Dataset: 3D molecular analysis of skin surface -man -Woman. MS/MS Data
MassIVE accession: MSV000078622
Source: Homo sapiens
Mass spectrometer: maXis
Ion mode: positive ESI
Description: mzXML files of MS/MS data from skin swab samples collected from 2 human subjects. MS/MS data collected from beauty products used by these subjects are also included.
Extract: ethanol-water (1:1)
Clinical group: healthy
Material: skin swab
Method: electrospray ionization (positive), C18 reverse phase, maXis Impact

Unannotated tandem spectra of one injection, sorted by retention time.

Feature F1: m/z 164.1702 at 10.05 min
peak_mz | 91.055 | 120.101 | 125.988 | 126.954 | 138.129 | 148.005 | 160.987 | 162.082 | 162.125
abundance | 87 | 92 | 88 | 85 | 100 | 48 | 48 | 73 | 81

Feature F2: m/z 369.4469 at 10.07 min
peak_mz | 94.910 | 97.101 | 109.098 | 117.930 | 119.092 | 123.115 | 125.131 | 147.113 | 149.131 | 161.130 | 173.132 | 175.146 | 192.911 | 203.176 | 217.192 | 233.228 | 242.921 | 276.984 | 293.094 | 324.319 | 324.351 | 325.991 | 343.892 | 367.250 | 367.300
abundance | 100 | 93 | 91 | 75 | 84 | 80 | 62 | 65 | 76 | 49 | 65 | 89 | 62 | 64 | 62 | 65 | 24 | 53 | 67 | 47 | 55 | 65 | 96 | 36 | 33

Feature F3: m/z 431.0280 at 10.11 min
peak_mz | 82.097 | 106.949 | 119.074 | 158.958 | 165.987 | 184.880 | 216.138 | 226.951 | 227.178 | 227.947 | 267.040 | 267.261 | 271.146 | 294.937 | 303.823 | 309.279 | 365.107 | 391.297 | 428.233 | 428.307 | 429.189 | 429.320
abundance | 8 | 13 | 16 | 12 | 8 | 20 | 14 | 100 | 4 | 15 | 10 | 11 | 17 | 10 | 4 | 13 | 10 | 16 | 9 | 13 | 11 | 9

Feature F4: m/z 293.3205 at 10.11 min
peak_mz | 98.078 | 140.110 | 142.122 | 158.961 | 160.133 | 168.142 | 218.926 | 220.879 | 253.057 | 273.213 | 291.128
abundance | 13 | 12 | 12 | 26 | 100 | 12 | 4 | 7 | 7 | 10 | 14

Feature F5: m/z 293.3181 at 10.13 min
peak_mz | 120.003 | 131.958 | 158.961 | 159.974 | 160.133 | 161.136 | 169.906 | 219.085 | 226.952 | 236.133 | 250.050 | 263.153 | 273.221 | 274.225 | 275.218 | 284.301 | 291.166
abundance | 17 | 15 | 35 | 17 | 100 | 21 | 12 | 14 | 25 | 13 | 15 | 14 | 18 | 23 | 19 | 19 | 24

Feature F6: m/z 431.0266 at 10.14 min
peak_mz | 119.999 | 129.986 | 131.036 | 156.940 | 157.987 | 158.961 | 211.963 | 226.953 | 227.289 | 227.949 | 259.078 | 277.056 | 301.987 | 428.335 | 429.235 | 429.326
abundance | 11 | 9 | 7 | 7 | 8 | 10 | 13 | 100 | 8 | 12 | 10 | 4 | 5 | 8 | 10 | 17

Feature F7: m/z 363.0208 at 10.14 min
peak_mz | 152.815 | 156.985 | 158.963 | 162.125 | 226.950 | 227.946 | 228.945 | 228.966 | 277.951 | 361.049 | 361.111 | 361.155 | 361.188 | 361.299 | 361.367
abundance | 5 | 12 | 33 | 10 | 100 | 4 | 5 | 7 | 5 | 7 | 11 | 13 | 13 | 5 | 10
